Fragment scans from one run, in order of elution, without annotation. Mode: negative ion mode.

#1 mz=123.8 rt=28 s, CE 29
strong (>30%): 61.8 79.6 123.8
medium (5-30%): 104.9
weak (<5%): 105.9 103.9

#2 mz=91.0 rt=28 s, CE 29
strong (>30%): 90.7
weak (<5%): 88.8

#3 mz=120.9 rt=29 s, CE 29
strong (>30%): 120.9
medium (5-30%): 92.8
weak (<5%): 102.8 100.9 91.8

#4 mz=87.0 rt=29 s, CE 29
strong (>30%): 86.8
medium (5-30%): 86.0

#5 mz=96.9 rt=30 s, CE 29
strong (>30%): 96.8
weak (<5%): 52.7

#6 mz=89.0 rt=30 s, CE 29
strong (>30%): 88.7

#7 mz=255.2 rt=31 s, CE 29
strong (>30%): 255.2 237.0
medium (5-30%): 210.7 238.3 234.4 227.2 243.4 236.4 181.9
weak (<5%): 229.2 161.4 212.1 175.0 195.2 242.2 223.9 226.2

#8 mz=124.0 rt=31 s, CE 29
strong (>30%): 61.7 79.8
medium (5-30%): 123.9 79.2 103.9 104.9
weak (<5%): 105.8

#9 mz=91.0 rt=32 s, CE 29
strong (>30%): 90.8
weak (<5%): 88.9 72.9 71.9

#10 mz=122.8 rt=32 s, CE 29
strong (>30%): 122.8
medium (5-30%): 77.8 103.8 59.7 104.8 95.1
weak (<5%): 76.1

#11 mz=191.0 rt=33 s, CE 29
strong (>30%): 110.7
medium (5-30%): 172.9

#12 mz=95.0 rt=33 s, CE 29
strong (>30%): 94.8
weak (<5%): 85.8 58.8 63.9 83.9

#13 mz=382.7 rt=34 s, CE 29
strong (>30%): 191.0

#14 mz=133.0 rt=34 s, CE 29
strong (>30%): 132.9
medium (5-30%): 115.0
weak (<5%): 86.9

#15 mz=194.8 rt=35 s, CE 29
strong (>30%): 96.7
medium (5-30%): 133.0

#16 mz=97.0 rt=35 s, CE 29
strong (>30%): 96.6

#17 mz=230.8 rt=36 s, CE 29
strong (>30%): 132.9 96.8

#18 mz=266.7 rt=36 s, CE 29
strong (>30%): 132.8

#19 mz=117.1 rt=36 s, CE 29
strong (>30%): 116.8
weak (<5%): 72.8 99.0

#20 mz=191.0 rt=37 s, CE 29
strong (>30%): 110.7 172.7
weak (<5%): 128.9

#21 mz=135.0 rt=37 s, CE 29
strong (>30%): 135.0
medium (5-30%): 117.0
weak (<5%): 115.9 88.8 74.8

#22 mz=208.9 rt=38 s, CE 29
strong (>30%): 190.9 134.9
medium (5-30%): 108.6 131.9 164.8
weak (<5%): 132.9 145.9

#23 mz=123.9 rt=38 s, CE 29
strong (>30%): 61.8 79.8 123.7
medium (5-30%): 79.2

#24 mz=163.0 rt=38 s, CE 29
strong (>30%): 117.7 162.8 61.7
weak (<5%): 118.7

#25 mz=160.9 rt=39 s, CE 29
strong (>30%): 116.8
medium (5-30%): 117.6

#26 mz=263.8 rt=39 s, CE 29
strong (>30%): 162.7
medium (5-30%): 218.6
weak (<5%): 219.6

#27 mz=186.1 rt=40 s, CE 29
strong (>30%): 166.9 168.0 123.9 148.0 147.0 91.9
medium (5-30%): 166.0 92.9 90.9 149.0 122.9 115.9 116.8 121.8 145.9 155.0 134.9 135.9 89.9 125.0 111.0
weak (<5%): 155.9

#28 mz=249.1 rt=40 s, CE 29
strong (>30%): 144.9 231.1 186.7 146.8 204.9 148.7
medium (5-30%): 185.0 137.0 209.4 153.1 198.2 150.8 134.9 163.7 203.8 216.1 164.9 161.9 187.9 157.1 200.0 179.0

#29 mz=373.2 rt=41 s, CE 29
strong (>30%): 186.0
medium (5-30%): 185.0 310.7 123.9
weak (<5%): 184.1 167.1 187.1 168.1 279.0 283.2 148.1 115.8 116.9

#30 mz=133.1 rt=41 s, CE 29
strong (>30%): 132.8
medium (5-30%): 114.8

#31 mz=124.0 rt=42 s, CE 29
strong (>30%): 61.7 79.7
medium (5-30%): 104.9 103.8 123.8 91.8
weak (<5%): 92.8 78.6 105.9

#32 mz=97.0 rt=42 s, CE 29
strong (>30%): 96.7
weak (<5%): 52.7

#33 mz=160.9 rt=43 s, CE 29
strong (>30%): 116.7

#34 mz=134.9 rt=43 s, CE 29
strong (>30%): 134.9 90.8
medium (5-30%): 116.9 88.8 115.9
weak (<5%): 74.7

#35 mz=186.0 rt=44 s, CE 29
strong (>30%): 166.9 168.1 123.8 165.9 146.9 148.1
medium (5-30%): 91.9 92.8 115.8 121.8 149.0 146.0 90.8 122.9 140.8 124.9 154.8 116.9 135.0 100.9 90.0 110.3

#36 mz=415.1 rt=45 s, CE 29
strong (>30%): 178.9 234.9 253.1 305.1 287.1 142.9
medium (5-30%): 323.0 160.9 263.1 397.2 221.1 124.9 130.8 184.9
weak (<5%): 148.9 280.9 262.4 341.1 245.2 233.0

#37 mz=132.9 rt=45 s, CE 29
strong (>30%): 132.9
medium (5-30%): 114.8
weak (<5%): 88.8 87.8

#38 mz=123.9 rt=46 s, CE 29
strong (>30%): 61.7 79.6 123.9

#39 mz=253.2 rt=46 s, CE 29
strong (>30%): 161.0 178.8
medium (5-30%): 112.9 143.0 100.8 88.9 118.9 130.8
weak (<5%): 124.9 148.9 86.8 162.0 84.9

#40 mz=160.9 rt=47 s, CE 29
strong (>30%): 116.8
medium (5-30%): 129.8
weak (<5%): 141.9

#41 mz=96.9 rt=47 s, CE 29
strong (>30%): 96.7
weak (<5%): 52.7

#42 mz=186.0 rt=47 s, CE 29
strong (>30%): 167.0 167.9 123.9 147.0 148.0 165.9
medium (5-30%): 91.9 90.8 121.8 92.9 122.8 145.9 125.0 134.7 140.7 148.9 116.9 115.8 100.8 154.9 115.0 156.0

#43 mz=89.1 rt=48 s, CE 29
strong (>30%): 88.8
weak (<5%): 59.0 75.9

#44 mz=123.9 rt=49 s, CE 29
strong (>30%): 61.7 79.7
medium (5-30%): 78.9 123.8
weak (<5%): 105.0

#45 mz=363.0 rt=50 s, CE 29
strong (>30%): 243.1 302.8
medium (5-30%): 272.8
weak (<5%): 346.1

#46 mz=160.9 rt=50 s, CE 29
strong (>30%): 116.7

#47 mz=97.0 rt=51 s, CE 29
strong (>30%): 96.7
weak (<5%): 52.7 78.9

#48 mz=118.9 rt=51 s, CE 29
strong (>30%): 118.9 74.8
medium (5-30%): 100.8 73.8
weak (<5%): 88.8 58.7 89.8

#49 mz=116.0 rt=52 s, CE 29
strong (>30%): 115.8
weak (<5%): 87.9 86.9 73.0 84.1 57.9 85.9 73.9

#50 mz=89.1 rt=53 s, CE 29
strong (>30%): 88.8
medium (5-30%): 87.8

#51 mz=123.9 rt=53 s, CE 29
strong (>30%): 61.8 79.8
medium (5-30%): 79.1 123.8
weak (<5%): 104.8

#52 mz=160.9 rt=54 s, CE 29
strong (>30%): 116.7
weak (<5%): 131.0

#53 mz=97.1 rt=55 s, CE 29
strong (>30%): 96.7
weak (<5%): 52.7

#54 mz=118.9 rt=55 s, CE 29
strong (>30%): 118.8 74.8
medium (5-30%): 74.0 100.7 72.7
weak (<5%): 89.9 88.7 90.8 99.4 58.6 60.7 57.8 71.9

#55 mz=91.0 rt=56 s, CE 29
strong (>30%): 90.7
weak (<5%): 88.7 76.9

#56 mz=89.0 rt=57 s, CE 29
strong (>30%): 88.8
weak (<5%): 71.0

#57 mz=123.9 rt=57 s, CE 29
strong (>30%): 61.7 79.6
medium (5-30%): 123.8 104.9

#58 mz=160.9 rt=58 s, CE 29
strong (>30%): 116.8
weak (<5%): 131.0 100.8 132.9

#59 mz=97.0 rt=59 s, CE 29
strong (>30%): 96.7
weak (<5%): 52.7

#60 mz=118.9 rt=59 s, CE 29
strong (>30%): 118.9 74.8
medium (5-30%): 100.7 73.8 58.8
weak (<5%): 89.9 88.8 76.9 90.9 72.9 60.9 101.9

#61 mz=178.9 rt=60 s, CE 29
strong (>30%): 134.8 160.8
medium (5-30%): 142.9 88.7 118.8 112.9
weak (<5%): 130.8 129.8 149.0 86.8 124.7 116.3 106.7

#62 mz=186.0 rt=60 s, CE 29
strong (>30%): 166.9 167.9 165.9 140.9 147.9 145.0 147.0 123.9
medium (5-30%): 124.9 122.9 92.8 116.9 146.1 91.7 121.9 115.9 155.1 186.0 148.8 142.8 90.9 134.9

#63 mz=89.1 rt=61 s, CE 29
strong (>30%): 88.9
medium (5-30%): 87.9

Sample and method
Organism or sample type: Nicotiana tabacum
Preparation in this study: Lyophilized leaf (6 mg) extracted in methanol with recovery standards on a MicroLab STAR system; split for LC and GC. LC-MS on Thermo LTQ in positive and negative ion modes.
Sample: method: LC-MS negative ion mode, Thermo LTQ; material: leaf; strain: White Burley
Study: M-CMV infected Nicotiana tabacum
Accession: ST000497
